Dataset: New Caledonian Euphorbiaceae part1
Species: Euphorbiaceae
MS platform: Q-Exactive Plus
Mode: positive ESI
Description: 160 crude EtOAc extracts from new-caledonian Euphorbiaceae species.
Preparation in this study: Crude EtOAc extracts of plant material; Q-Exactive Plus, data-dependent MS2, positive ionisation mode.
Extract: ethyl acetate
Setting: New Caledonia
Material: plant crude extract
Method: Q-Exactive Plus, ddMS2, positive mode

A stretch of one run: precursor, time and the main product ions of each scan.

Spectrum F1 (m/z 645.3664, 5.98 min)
mz: 157.0157 | intensity: 19
mz: 170.9953 | intensity: 20
mz: 173.0107 | intensity: 19
mz: 174.9899 | intensity: 38
mz: 181.0520 | intensity: 36
mz: 185.0105 | intensity: 23
mz: 189.0055 | intensity: 71
mz: 195.0307 | intensity: 18
mz: 199.0264 | intensity: 60
mz: 201.0416 | intensity: 35
mz: 203.0215 | intensity: 23
mz: 273.0631 | intensity: 22
mz: 281.0677 | intensity: 20
mz: 282.0754 | intensity: 26
mz: 283.0830 | intensity: 14
mz: 295.0838 | intensity: 49
mz: 296.0910 | intensity: 22
mz: 297.0996 | intensity: 27
mz: 309.0997 | intensity: 60
mz: 349.1442 | intensity: 14
mz: 351.1464 | intensity: 100
mz: 369.1570 | intensity: 61

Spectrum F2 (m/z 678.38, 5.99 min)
mz: 347.0947 | intensity: 6
mz: 515.3195 | intensity: 100
mz: 516.3229 | intensity: 42
mz: 517.3261 | intensity: 5
mz: 678.3752 | intensity: 63

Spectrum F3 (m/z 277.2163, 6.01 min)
mz: 55.0549 | intensity: 39
mz: 67.0549 | intensity: 79
mz: 69.0705 | intensity: 64
mz: 79.0547 | intensity: 63
mz: 81.0340 | intensity: 66
mz: 81.0704 | intensity: 84
mz: 91.0547 | intensity: 25
mz: 93.0703 | intensity: 100
mz: 95.0495 | intensity: 53
mz: 95.0859 | intensity: 43
mz: 105.0701 | intensity: 35
mz: 107.0858 | intensity: 65
mz: 109.1015 | intensity: 33
mz: 119.0858 | intensity: 27
mz: 121.1012 | intensity: 29
mz: 133.1011 | intensity: 37
mz: 135.1170 | intensity: 28
mz: 147.1167 | intensity: 26
mz: 151.1116 | intensity: 32
mz: 161.1328 | intensity: 20
mz: 165.1275 | intensity: 27
mz: 277.2163 | intensity: 46

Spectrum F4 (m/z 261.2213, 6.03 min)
mz: 67.0548 | intensity: 30
mz: 79.0547 | intensity: 31
mz: 81.0704 | intensity: 51
mz: 93.0703 | intensity: 56
mz: 95.0859 | intensity: 52
mz: 105.0702 | intensity: 23
mz: 107.0858 | intensity: 50
mz: 109.1015 | intensity: 33
mz: 119.0856 | intensity: 27
mz: 121.1013 | intensity: 58
mz: 131.0855 | intensity: 41
mz: 133.1012 | intensity: 32
mz: 135.1168 | intensity: 50
mz: 145.1012 | intensity: 39
mz: 147.1168 | intensity: 39
mz: 149.1322 | intensity: 23
mz: 159.1168 | intensity: 33
mz: 161.1322 | intensity: 30
mz: 173.1324 | intensity: 37
mz: 187.1480 | intensity: 22
mz: 243.2106 | intensity: 100
mz: 261.2213 | intensity: 79

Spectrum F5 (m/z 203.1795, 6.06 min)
mz: 67.0549 | intensity: 6
mz: 69.0705 | intensity: 13
mz: 79.0546 | intensity: 4
mz: 81.0704 | intensity: 29
mz: 83.0858 | intensity: 4
mz: 84.9601 | intensity: 11
mz: 91.0547 | intensity: 7
mz: 93.0703 | intensity: 10
mz: 95.0859 | intensity: 53
mz: 105.0702 | intensity: 33
mz: 107.0858 | intensity: 29
mz: 109.1014 | intensity: 44
mz: 119.0856 | intensity: 29
mz: 121.1014 | intensity: 24
mz: 123.1170 | intensity: 8
mz: 133.1011 | intensity: 36
mz: 135.1167 | intensity: 4
mz: 147.1167 | intensity: 82
mz: 148.1198 | intensity: 7
mz: 161.1324 | intensity: 24
mz: 175.1479 | intensity: 10
mz: 203.1794 | intensity: 100

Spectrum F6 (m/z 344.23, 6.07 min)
mz: 190.0964 | intensity: 6
mz: 191.1039 | intensity: 5
mz: 245.1510 | intensity: 100
mz: 246.1544 | intensity: 31
mz: 325.2131 | intensity: 5
mz: 344.2274 | intensity: 97

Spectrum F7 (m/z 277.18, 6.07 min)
mz: 55.0549 | intensity: 20
mz: 67.0548 | intensity: 38
mz: 69.0705 | intensity: 35
mz: 79.0547 | intensity: 54
mz: 81.0340 | intensity: 17
mz: 81.0704 | intensity: 56
mz: 83.0860 | intensity: 18
mz: 91.0547 | intensity: 18
mz: 93.0703 | intensity: 100
mz: 95.0495 | intensity: 18
mz: 95.0859 | intensity: 34
mz: 105.0702 | intensity: 22
mz: 107.0858 | intensity: 57
mz: 109.1014 | intensity: 17
mz: 119.0857 | intensity: 18
mz: 121.1013 | intensity: 36
mz: 133.1012 | intensity: 23
mz: 135.1168 | intensity: 34
mz: 137.0597 | intensity: 99
mz: 147.1167 | intensity: 24
mz: 149.1324 | intensity: 21
mz: 161.1323 | intensity: 18

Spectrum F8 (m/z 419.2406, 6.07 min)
mz: 137.0597 | intensity: 13
mz: 317.1721 | intensity: 100
mz: 318.1760 | intensity: 11
mz: 335.1832 | intensity: 6

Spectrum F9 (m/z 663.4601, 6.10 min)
mz: 64.9785 | intensity: 7
mz: 245.1507 | intensity: 13
mz: 343.2241 | intensity: 100
mz: 344.2268 | intensity: 13

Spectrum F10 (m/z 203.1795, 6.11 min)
mz: 55.0549 | intensity: 5
mz: 67.0548 | intensity: 6
mz: 69.0705 | intensity: 10
mz: 81.0703 | intensity: 27
mz: 83.0858 | intensity: 5
mz: 84.9602 | intensity: 10
mz: 91.0546 | intensity: 5
mz: 93.0702 | intensity: 11
mz: 95.0859 | intensity: 65
mz: 105.0701 | intensity: 35
mz: 107.0858 | intensity: 26
mz: 109.1014 | intensity: 50
mz: 119.0857 | intensity: 46
mz: 121.1013 | intensity: 22
mz: 123.1169 | intensity: 10
mz: 133.1012 | intensity: 52
mz: 135.1166 | intensity: 6
mz: 147.1168 | intensity: 78
mz: 148.1201 | intensity: 7
mz: 161.1324 | intensity: 31
mz: 175.1482 | intensity: 14
mz: 203.1794 | intensity: 100

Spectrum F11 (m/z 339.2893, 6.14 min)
mz: 55.0549 | intensity: 45
mz: 57.0342 | intensity: 39
mz: 57.0706 | intensity: 39
mz: 67.0548 | intensity: 42
mz: 69.0704 | intensity: 100
mz: 71.0861 | intensity: 24
mz: 79.0547 | intensity: 10
mz: 81.0703 | intensity: 55
mz: 83.0859 | intensity: 80
mz: 85.1016 | intensity: 16
mz: 93.0703 | intensity: 21
mz: 95.0858 | intensity: 68
mz: 97.0652 | intensity: 10
mz: 97.1015 | intensity: 58
mz: 107.0857 | intensity: 20
mz: 109.1014 | intensity: 36
mz: 111.1170 | intensity: 15
mz: 121.1011 | intensity: 30
mz: 123.1165 | intensity: 12
mz: 135.1167 | intensity: 32
mz: 149.1324 | intensity: 10
mz: 191.0012 | intensity: 10

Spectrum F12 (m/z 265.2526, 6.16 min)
mz: 55.0549 | intensity: 43
mz: 57.0705 | intensity: 42
mz: 67.0548 | intensity: 58
mz: 69.0704 | intensity: 100
mz: 71.0861 | intensity: 28
mz: 79.0547 | intensity: 20
mz: 81.0703 | intensity: 86
mz: 83.0860 | intensity: 84
mz: 93.0702 | intensity: 37
mz: 95.0859 | intensity: 93
mz: 97.0651 | intensity: 28
mz: 97.1015 | intensity: 78
mz: 107.0858 | intensity: 37
mz: 109.1014 | intensity: 55
mz: 111.0806 | intensity: 19
mz: 111.1169 | intensity: 27
mz: 121.1012 | intensity: 96
mz: 123.1169 | intensity: 21
mz: 135.1168 | intensity: 74
mz: 149.1323 | intensity: 30
mz: 247.2424 | intensity: 20
mz: 265.2530 | intensity: 20
